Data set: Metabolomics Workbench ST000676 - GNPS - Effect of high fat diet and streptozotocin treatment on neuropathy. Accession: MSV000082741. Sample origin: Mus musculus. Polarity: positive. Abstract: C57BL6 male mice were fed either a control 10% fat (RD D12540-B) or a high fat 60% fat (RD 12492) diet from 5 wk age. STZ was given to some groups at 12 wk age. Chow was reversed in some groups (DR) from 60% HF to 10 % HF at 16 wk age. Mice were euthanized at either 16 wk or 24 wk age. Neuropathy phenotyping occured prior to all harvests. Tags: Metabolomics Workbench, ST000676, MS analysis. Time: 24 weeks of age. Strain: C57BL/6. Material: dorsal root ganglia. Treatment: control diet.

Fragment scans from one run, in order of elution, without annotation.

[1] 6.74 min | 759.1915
peakList = [(124.9988,2.1),(184.0731,100.0),(185.0764,15.4),(186.0786,2.9),(548.5357,2.4),(574.4948,1.4),(577.5354,1.9),(579.5490,1.9),(600.5120,1.4),(605.5645,6.9),(698.4907,1.3),(701.5453,1.3),(734.5718,4.4),(734.6356,2.4),(735.5836,1.7),(735.6021,2.1),(755.6293,2.4),(756.5709,3.9),(757.5503,4.0),(757.5977,2.1)]

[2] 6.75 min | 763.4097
peakList = [(184.0734,100.0),(185.0762,40.7),(186.0778,29.1),(187.0803,3.4),(761.1598,5.2)]

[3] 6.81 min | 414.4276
peakList = [(58.0675,1.7),(83.0884,0.6),(85.0620,0.7),(85.1043,0.9),(271.1553,1.9),(310.3487,18.1),(312.3641,27.3),(328.3315,1.3),(328.3567,20.8),(396.4228,46.4),(397.3005,2.4),(414.4330,100.0)]

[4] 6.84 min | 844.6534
peakList = [(184.0724,11.6),(659.5870,2.7),(703.5630,8.9),(761.5842,1.6),(786.6011,100.0),(844.6526,26.0)]

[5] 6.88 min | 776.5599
peakList = [(184.0731,5.7),(185.0775,1.0),(340.2927,0.5),(361.2749,6.1),(387.2903,18.2),(388.2613,1.1),(389.3062,2.2),(390.2771,8.9),(413.3060,0.7),(416.2930,4.5),(484.2845,0.7),(510.2985,1.2),(591.5707,4.1),(635.5398,11.8),(718.5759,1.4),(741.6048,1.1),(758.5480,1.2),(759.6165,0.9),(776.5694,100.0)]

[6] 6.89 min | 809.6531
peakList = [(125.0007,0.5),(184.0731,27.1),(626.5198,2.4),(750.5134,3.3),(791.6451,1.2),(809.6484,100.0)]

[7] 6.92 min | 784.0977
peakList = [(146.9797,3.6),(184.0728,100.0),(185.0746,3.8),(574.5541,5.1),(579.5008,2.8),(600.4952,6.3),(601.5071,4.0),(724.4940,16.0),(726.5226,2.5),(765.6253,5.2),(766.6261,9.1),(782.0944,3.3)]

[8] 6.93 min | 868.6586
peakList = [(184.0734,8.9),(683.5991,46.0),(727.5698,2.1),(788.6897,1.1),(810.6017,100.0)]

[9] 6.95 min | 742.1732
peakList = [(155.0115,3.3),(184.0674,11.7),(267.2654,3.3),(278.2829,16.6),(287.2405,3.4),(341.3005,3.7),(421.2719,2.7),(537.5123,13.9),(544.5261,2.3),(544.5534,3.1),(561.5378,3.2),(562.5693,26.0),(580.5500,14.4),(580.5952,14.4),(601.5177,100.0),(603.5400,4.9),(627.5052,11.4),(627.5377,42.3),(683.4883,20.9),(683.5361,7.0),(724.5994,29.6),(725.5005,24.2)]

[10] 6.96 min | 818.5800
peakList = [(184.0726,6.9),(352.2883,1.0),(633.5820,100.0),(677.5516,62.9),(760.5858,46.6),(818.5833,96.7)]

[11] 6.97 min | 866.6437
peakList = [(184.0719,8.0),(207.9998,8.6),(262.0429,1.4),(284.2990,1.5),(301.1553,1.6),(341.3027,1.6),(343.1898,5.7),(395.3454,3.4),(479.1840,2.6),(606.5923,2.1),(606.6227,6.1),(624.6290,22.4),(659.5926,3.4),(681.5810,71.6),(763.4645,37.0),(779.5905,2.1),(784.5284,2.9),(786.6707,7.7),(786.6972,3.3),(806.5031,100.0),(808.5671,5.8),(808.5948,8.0)]

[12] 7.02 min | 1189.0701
peakList = [(289.1508,6.8),(588.3170,3.6),(614.3306,3.9),(937.1099,7.6),(993.6528,5.9),(1050.1970,7.2),(1050.6959,3.7),(1087.3358,4.7),(1087.6827,7.0),(1120.3634,19.6),(1120.6952,32.4),(1123.7263,4.3),(1124.2286,4.0),(1139.7030,6.0),(1173.2695,7.1),(1173.7662,5.8),(1177.7135,4.0),(1178.0514,5.9),(1183.3878,58.9),(1183.7216,100.0),(1184.0520,8.7),(1189.0636,6.1)]

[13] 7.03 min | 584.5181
peakList = [(195.1057,2.1),(223.0893,1.7),(230.2129,2.3),(238.2223,2.4),(285.2351,11.4),(285.2573,2.9),(286.2405,8.1),(287.2484,7.4),(311.2549,2.0),(311.2699,2.7),(312.2619,10.9),(313.2644,2.4),(337.2786,8.1),(338.2863,8.4),(339.2734,6.0),(339.2888,2.1),(547.4496,1.8),(548.4882,15.2),(549.4779,100.0),(549.5388,1.8),(566.5464,6.4),(584.5131,54.4)]

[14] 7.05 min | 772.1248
peakList = [(124.9980,2.8),(184.0719,100.0),(185.0750,15.6),(264.2681,2.0),(339.2878,4.7),(342.3013,2.0),(574.5608,3.9),(592.5660,42.2),(603.5425,2.2),(610.5743,73.6),(628.5359,3.8),(629.5484,12.3),(630.5532,98.7),(631.5598,57.5),(712.5072,3.7),(746.6133,3.1),(747.6049,6.4),(754.5958,2.3),(754.6248,2.1),(768.5719,2.7),(769.1469,3.8),(769.6068,2.9)]

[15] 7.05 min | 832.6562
peakList = [(184.0715,12.6),(649.5167,1.4),(773.5098,1.4),(774.6021,100.0),(832.6487,36.8)]

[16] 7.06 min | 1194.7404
peakList = [(289.1483,6.2),(614.3304,4.2),(887.5660,3.7),(937.1092,5.2),(993.6655,4.6),(1050.7000,3.5),(1087.3304,5.0),(1087.6747,7.7),(1120.3640,20.4),(1120.6980,30.0),(1123.7247,3.6),(1139.3798,4.3),(1139.6962,4.8),(1173.2588,6.1),(1173.7535,4.2),(1177.7236,5.4),(1178.0497,8.4),(1183.3871,56.2),(1183.7234,100.0),(1184.0582,7.3),(1189.0594,5.4),(1189.4003,12.4)]

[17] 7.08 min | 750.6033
peakList = [(184.0736,52.4),(185.0775,27.5),(186.0784,33.8),(187.0827,6.8),(313.2736,34.2),(314.2786,52.5),(315.2816,25.5),(359.2548,6.8),(361.2741,48.8),(364.2596,13.2),(387.2947,24.9),(390.2777,33.1),(551.5108,14.2),(552.5060,28.2),(552.5341,6.9),(553.5120,100.0),(569.5147,9.9),(570.5254,11.8),(571.5300,27.6),(603.5339,9.2),(609.5174,25.9),(609.5444,5.9)]

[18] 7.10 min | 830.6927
peakList = [(184.0737,39.5),(185.0756,7.7),(264.2676,8.6),(516.5065,3.3),(534.5278,18.9),(552.5333,12.3),(632.6145,7.3),(645.5834,27.3),(649.6403,3.5),(650.6342,5.7),(667.6676,4.1),(668.6294,5.0),(668.6603,6.5),(689.6741,3.3),(727.4532,4.5),(747.6123,17.1),(770.4948,7.1),(770.5509,5.5),(771.5964,10.5),(772.6160,100.0),(812.6754,13.8),(812.7139,8.4)]

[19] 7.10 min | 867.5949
peakList = [(116.1438,1.3),(184.0780,2.7),(184.0836,1.4),(207.9946,1.2),(208.0027,2.7),(284.2583,0.8),(428.2572,1.9),(681.5995,4.9),(682.5825,24.1),(682.6126,1.0),(682.6240,0.6),(780.5665,3.9),(785.5629,2.6),(807.5040,4.1),(808.6141,2.0),(809.5978,2.0),(809.6219,2.0),(867.6037,100.0)]

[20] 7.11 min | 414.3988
peakList = [(58.0659,5.4),(88.1145,1.3),(338.3792,100.0),(394.4453,2.7),(396.4479,34.9),(396.4714,2.0),(414.3979,59.7)]

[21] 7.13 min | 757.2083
peakList = [(184.0697,29.1),(252.2688,12.3),(264.2662,79.2),(265.2760,41.4),(266.2825,17.5),(313.2634,15.8),(564.5476,22.6),(574.5503,39.9),(575.5538,42.2),(576.5634,100.0),(577.4999,28.6),(577.5459,38.0),(577.5712,78.9),(578.5715,12.9),(594.5798,71.7),(594.6045,16.8),(595.5723,87.3),(595.6157,16.0),(615.5791,13.3),(616.5676,29.5),(746.6096,47.9),(746.6473,29.3)]

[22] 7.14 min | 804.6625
peakList = [(184.0721,11.6),(605.5543,1.6),(619.5601,2.2),(663.5709,1.2),(703.5397,4.4),(746.6035,100.0),(804.6523,31.1)]

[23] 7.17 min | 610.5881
peakList = [(59.0626,10.4),(247.2388,1.0),(252.2695,8.1),(264.2689,40.2),(282.2818,5.8),(328.3222,2.2),(534.5228,3.3),(562.5535,10.1),(574.5557,33.5),(575.4903,3.7),(592.5684,100.0),(593.5125,1.4),(610.5882,93.5)]

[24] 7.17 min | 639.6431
peakList = [(86.0764,10.6),(88.1130,100.0),(264.2642,10.3),(264.2769,12.4),(283.2558,24.7),(283.2761,21.4),(284.2560,27.8),(311.2966,61.4),(312.2981,69.5),(510.2692,17.2),(534.5288,58.7),(552.5667,23.9),(581.6075,6.1)]

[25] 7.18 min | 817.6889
peakList = [(116.1395,3.1),(184.0727,31.6),(264.2665,1.8),(592.5711,2.4),(620.5966,7.8),(620.6428,2.1),(631.5575,3.8),(632.5817,18.4),(633.5572,5.7),(638.6166,3.8),(729.5436,1.7),(729.5705,2.8),(730.5323,1.7),(730.5550,2.0),(730.5839,5.8),(754.6171,8.0),(759.6379,83.6),(759.7133,1.8),(782.6451,11.8),(800.6455,7.0),(800.6866,4.1),(817.6823,100.0)]

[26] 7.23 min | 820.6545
peakList = [(184.0727,14.6),(635.5843,2.3),(679.5651,15.0),(762.6021,100.0)]

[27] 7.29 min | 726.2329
peakList = [(95.0861,6.4),(264.2722,4.6),(282.2744,6.3),(290.2913,6.4),(337.2745,46.4),(339.2894,100.0),(341.3048,6.9),(363.2820,8.0),(363.2973,8.9),(364.2574,7.6),(388.2624,57.6),(390.2747,46.3),(413.2600,3.8),(443.2382,3.9),(579.5266,11.3),(585.5092,18.7),(585.5352,13.6),(587.5155,20.4),(628.5257,4.7),(683.4814,24.5),(683.5178,4.9),(708.5234,7.5)]

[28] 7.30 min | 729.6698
peakList = [(265.2529,2.8),(266.2566,2.2),(292.3001,4.5),(293.3032,4.2),(305.2842,3.2),(306.2864,3.4),(337.2746,8.7),(338.2780,8.9),(339.2899,98.6),(340.2936,100.0),(390.2774,64.7),(391.2812,63.0),(392.2936,4.9),(393.2955,4.8),(462.2990,7.8),(463.3029,10.1),(465.3169,3.0),(570.5323,2.2),(587.5396,6.7),(588.5439,73.2),(711.5527,10.6),(727.2333,3.0)]

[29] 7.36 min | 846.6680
peakList = [(184.0734,10.8),(661.6078,2.9),(788.6188,100.0),(846.6656,27.6)]

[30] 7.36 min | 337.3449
peakList = [(57.0714,2.6),(59.0624,10.9),(67.0603,3.0),(69.0742,1.5),(81.0734,2.1),(83.0854,1.7),(85.1064,2.6),(95.0894,0.7),(109.1037,3.4),(267.2694,1.5),(319.3358,3.3),(337.3446,100.0)]

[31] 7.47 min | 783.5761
peakList = [(262.2522,13.8),(263.2555,9.0),(264.2681,1.0),(280.2624,1.3),(281.2650,1.0),(573.5734,1.2),(584.5788,1.6),(585.5788,12.6),(587.5952,1.7),(602.5862,7.2),(603.5909,38.9),(621.5995,5.5),(764.6396,2.0),(765.6435,100.0)]

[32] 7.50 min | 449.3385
peakList = [(59.0626,58.2),(59.0843,1.1),(432.3372,1.0),(449.3368,100.0)]

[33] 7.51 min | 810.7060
peakList = [(184.0733,2.9),(262.2525,5.7),(263.2561,4.7),(264.2668,6.9),(265.2716,5.1),(266.2735,1.3),(600.6006,1.4),(605.5507,2.7),(610.5975,1.8),(611.5978,3.2),(612.5992,10.6),(614.6159,1.5),(627.5343,10.3),(628.6033,5.1),(629.6075,10.8),(630.6101,33.9),(647.6201,1.3),(648.6161,5.0),(669.5812,1.5),(751.5301,17.1),(791.6547,1.7),(792.6633,100.0)]

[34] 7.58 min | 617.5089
peakList = [(175.1469,1.3),(185.1331,1.6),(203.1797,1.0),(245.2330,2.2),(264.2696,7.4),(265.2775,6.2),(269.2274,5.8),(287.2313,2.6),(287.2433,7.1),(313.2606,1.6),(313.2772,13.0),(361.2684,1.4),(582.5424,1.2),(599.4859,2.9),(599.5157,5.0),(599.6086,3.5),(617.5158,100.0)]

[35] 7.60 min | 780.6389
peakList = [(121.1004,1.4),(135.1173,1.2),(294.3164,5.6),(307.3011,6.4),(315.2697,1.1),(358.3113,2.2),(364.2614,2.1),(388.0677,1.2),(389.3055,100.0),(390.2798,5.3),(391.3219,10.7),(392.2932,67.5),(417.3382,6.2),(448.3188,1.4),(466.3292,3.4),(512.3138,12.4),(621.5620,1.5),(639.5723,53.1),(762.5809,7.6),(778.0958,2.6)]

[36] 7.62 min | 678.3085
peakList = [(247.2103,14.7),(420.2531,12.8),(563.5266,51.7),(563.5586,21.6),(607.3920,7.7),(661.4325,36.0),(661.4562,100.0),(661.5330,24.0),(663.4430,32.1),(663.4545,32.1)]

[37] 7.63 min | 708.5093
peakList = [(383.1498,0.7),(439.2040,3.0),(495.2639,15.7),(551.3289,18.4),(567.5729,1.0),(607.3902,28.6),(663.4536,59.6),(708.5132,100.0)]

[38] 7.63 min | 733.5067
peakList = [(71.0619,20.5),(184.0731,13.8),(295.3204,7.2),(308.3102,6.6),(309.3069,5.4),(339.2887,46.2),(340.2931,100.0),(341.2964,93.8),(342.2974,43.6),(365.2633,6.7),(368.3269,8.7),(369.3274,8.3),(392.2930,25.7),(393.2979,49.5),(394.2983,53.0),(395.3007,20.8),(464.3070,10.3),(590.5704,7.6),(591.5584,12.2),(592.5659,67.4),(715.5834,7.5),(733.4969,73.3)]

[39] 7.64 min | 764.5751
peakList = [(101.1080,1.0),(102.1280,13.8),(184.0732,1.3),(439.2027,0.9),(495.2634,3.9),(551.3284,4.6),(607.3928,8.3),(663.4563,26.9),(764.5763,100.0)]

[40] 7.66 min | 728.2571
peakList = [(265.2527,3.3),(292.2972,2.2),(305.2851,2.8),(337.2824,1.4),(338.2148,1.8),(339.2901,100.0),(390.2778,56.2),(392.2838,2.0),(462.2948,5.4),(548.5366,1.4),(587.5401,31.7),(687.4329,2.3),(710.5538,4.8),(710.6418,1.4)]

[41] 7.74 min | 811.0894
peakList = [(184.0736,12.8),(252.2661,4.3),(253.2700,3.7),(264.2683,32.6),(265.2735,24.2),(266.2721,8.7),(282.2781,5.5),(602.5959,10.5),(617.5989,6.5),(618.5966,3.3),(620.5835,3.6),(627.5897,16.4),(628.5950,4.2),(629.6078,12.3),(630.6163,100.0),(631.6183,19.3),(632.6316,8.1),(647.6203,4.9),(648.6285,94.3),(649.6357,13.9),(751.5812,24.8),(792.6586,3.2)]

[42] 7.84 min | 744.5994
peakList = [(184.0730,26.2),(303.2964,3.4),(308.3405,5.2),(339.2910,100.0),(353.3075,5.1),(367.3203,27.0),(378.2740,4.8),(406.3078,48.3),(462.2928,7.9),(462.3131,9.0),(585.5651,4.8),(589.5711,15.5),(603.4950,5.4),(603.5457,82.4),(629.5623,13.6),(726.5651,5.3)]

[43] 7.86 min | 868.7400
peakList = [(59.0628,3.3),(264.2684,4.1),(612.6064,4.3),(630.6179,16.3),(648.6248,2.9),(792.6719,37.5),(810.6832,10.8),(865.9603,1.1),(868.7350,100.0)]

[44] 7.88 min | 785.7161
peakList = [(252.2681,1.8),(253.2705,1.0),(264.2684,17.6),(265.2720,12.8),(282.2787,2.3),(283.2827,1.7),(575.5948,2.8),(586.5927,2.7),(587.5964,16.7),(589.6115,2.8),(604.6038,9.8),(605.6066,49.9),(622.6130,1.2),(623.6166,7.5),(766.6570,1.4),(767.6595,100.0)]

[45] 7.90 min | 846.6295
peakList = [(184.0753,3.6),(185.0792,1.4),(506.2854,1.0),(631.6444,1.1),(648.6344,1.1),(649.6269,8.1),(659.4987,1.2),(660.6289,1.6),(661.6116,96.0),(666.6437,2.8),(667.6449,19.7),(788.6138,18.9),(788.6517,6.3),(788.7031,2.2),(811.6779,1.0),(828.6763,1.3),(829.6921,20.5),(832.6704,3.6),(846.6322,100.0)]

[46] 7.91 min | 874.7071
peakList = [(184.0725,8.3),(352.2853,1.1),(689.6442,100.0),(816.6519,74.9)]

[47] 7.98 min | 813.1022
peakList = [(184.0736,24.3),(262.2531,6.9),(263.2583,6.0),(264.2680,5.7),(265.2715,3.8),(266.2844,3.5),(284.2955,6.0),(302.3056,1.9),(612.6084,1.3),(613.6152,2.7),(614.6215,11.2),(615.6205,1.2),(630.6263,3.0),(631.6219,6.9),(632.6332,98.1),(633.6399,9.8),(650.6441,100.0),(651.6491,12.1),(753.5942,1.5),(792.6618,1.7),(794.6790,76.5),(795.6816,5.0)]

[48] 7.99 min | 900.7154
peakList = [(184.0732,7.7),(715.6589,14.2),(842.6620,100.0)]

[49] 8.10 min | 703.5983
peakList = [(59.0625,14.8),(184.0743,5.1),(265.2637,0.6),(281.2703,0.6),(312.2637,0.6),(313.2744,1.8),(314.2768,2.0),(339.2926,4.4),(340.2949,3.8),(340.3231,1.0),(364.2556,3.3),(365.2682,2.9),(365.2944,0.5),(390.2732,1.0),(391.2823,1.0),(392.2979,0.7),(420.2685,1.4),(562.5309,3.7),(605.5356,1.3),(685.5231,0.7),(703.5981,100.0)]

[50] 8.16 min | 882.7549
peakList = [(59.0634,1.4),(184.0723,5.2),(264.2648,2.0),(626.6159,1.5),(644.6424,5.1),(644.6758,0.6),(650.6514,1.1),(662.6277,0.9),(697.5934,0.6),(697.6419,0.6),(806.6928,14.9),(822.5649,2.5),(822.7026,0.8),(823.5475,1.8),(824.6625,1.3),(824.6971,5.0),(852.6357,0.9),(852.6569,0.8),(853.1818,0.6),(856.6882,1.1),(882.7471,100.0)]

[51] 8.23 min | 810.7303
peakList = [(247.2406,1.8),(252.2682,8.7),(264.2674,36.3),(282.2779,5.2),(366.3724,2.7),(384.3833,7.4),(421.3683,1.3),(444.3296,1.8),(618.6196,20.8),(630.6175,100.0),(632.6347,25.4),(648.6296,50.1),(669.6200,1.4),(792.6725,5.8),(808.0912,4.5)]

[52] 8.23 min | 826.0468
peakList = [(262.2481,10.9),(263.2553,7.7),(264.2648,5.5),(277.2712,1.9),(618.6099,2.9),(618.6442,3.1),(626.6250,4.8),(627.6271,15.0),(630.6033,2.1),(630.6236,9.0),(632.6243,3.3),(644.6179,5.6),(644.6411,3.3),(645.6412,40.8),(646.6156,1.8),(663.6402,4.6),(663.6708,1.5),(664.6656,2.7),(807.6863,100.0),(807.7543,1.8),(808.7102,2.7),(810.6785,5.8)]

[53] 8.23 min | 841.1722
peakList = [(124.9979,2.2),(184.0729,100.0),(424.4841,1.5),(448.3337,1.1),(525.3625,1.1),(632.6488,1.7),(657.6039,1.0),(657.6320,4.6),(781.6118,6.0),(782.5748,1.0),(811.6279,1.8),(823.6909,4.0),(823.7180,2.1),(841.1656,91.8)]

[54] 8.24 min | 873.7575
peakList = [(184.0727,16.0),(688.6305,5.5),(815.7012,100.0),(873.7455,21.1)]

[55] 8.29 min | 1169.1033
peakList = [(184.0725,5.9),(354.4086,11.5),(355.4136,10.7),(356.4174,4.8),(815.7017,100.0),(1169.1017,49.9)]

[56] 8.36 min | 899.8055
peakList = [(88.1129,3.3),(184.0750,1.7),(185.0736,0.9),(264.2694,4.5),(392.2959,0.7),(444.3295,0.9),(508.5453,0.9),(509.5375,4.0),(614.6240,4.1),(614.6514,0.6),(632.6320,14.3),(650.6508,5.2),(714.6165,0.7),(714.6695,3.3),(780.5953,0.5),(794.6822,52.8),(812.6992,32.3),(839.7065,8.0),(841.7079,1.2),(860.6924,1.0),(899.7959,100.0)]

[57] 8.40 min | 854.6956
peakList = [(184.0738,4.5),(262.2503,0.7),(264.2696,0.7),(290.2861,1.5),(632.6280,1.0),(644.6404,1.2),(656.6351,6.4),(658.6444,1.1),(674.6417,8.8),(692.6656,0.6),(713.6445,17.8),(795.5687,1.2),(836.6980,22.2),(854.6936,100.0)]

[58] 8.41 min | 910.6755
peakList = [(264.2661,18.9),(432.3395,2.6),(432.3598,3.8),(492.3736,100.0),(520.5547,2.9),(552.3901,8.8),(552.4176,2.7),(612.3999,7.7),(661.6113,3.1),(683.5870,2.5),(807.5818,8.7),(850.6163,3.9),(850.6554,36.2),(850.7079,2.2),(850.7241,6.1),(851.5732,13.4),(851.5947,2.7),(852.6727,5.3),(852.7010,9.0),(866.6825,7.1),(892.7654,16.9),(892.7882,3.2)]

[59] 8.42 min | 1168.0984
peakList = [(354.4099,40.5),(355.4157,33.2),(356.4191,7.3),(627.5299,4.4),(795.6936,2.8),(796.6850,1.9),(812.7030,1.0),(813.6839,4.8),(814.6807,4.2),(844.6664,1.1),(844.6885,2.6),(845.6878,1.0),(856.1509,2.1),(856.6459,4.5),(857.1345,1.8),(857.1581,1.0),(857.1987,2.3),(866.6750,1.6),(867.6362,1.3),(870.6904,1.0),(1151.8265,1.5),(1168.1085,100.0)]

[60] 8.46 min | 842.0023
peakList = [(184.0725,43.4),(264.2698,2.9),(284.2942,2.2),(643.6556,2.3),(644.6322,6.2),(657.6218,1.5),(658.6381,5.8),(660.6647,9.3),(661.6678,61.6),(662.6441,8.4),(678.6746,13.2),(679.6779,100.0),(782.6295,15.8),(823.7099,10.7),(824.6931,23.6)]

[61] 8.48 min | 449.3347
peakList = [(59.0634,64.9),(336.1930,2.9),(449.3383,100.0)]

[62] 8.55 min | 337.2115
peakList = [(59.0625,100.0),(236.1381,2.8),(254.1525,2.3),(279.0929,2.4),(337.2156,70.9)]

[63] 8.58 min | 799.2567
peakList = [(59.0632,7.2),(149.0271,9.9),(184.0746,24.7),(264.2679,6.6),(347.2815,5.0),(391.2646,10.7),(391.2841,18.6),(392.2811,20.0),(460.3611,23.1),(598.5410,9.9),(618.6090,25.1),(619.6182,10.1),(781.6843,52.7),(799.2480,100.0)]
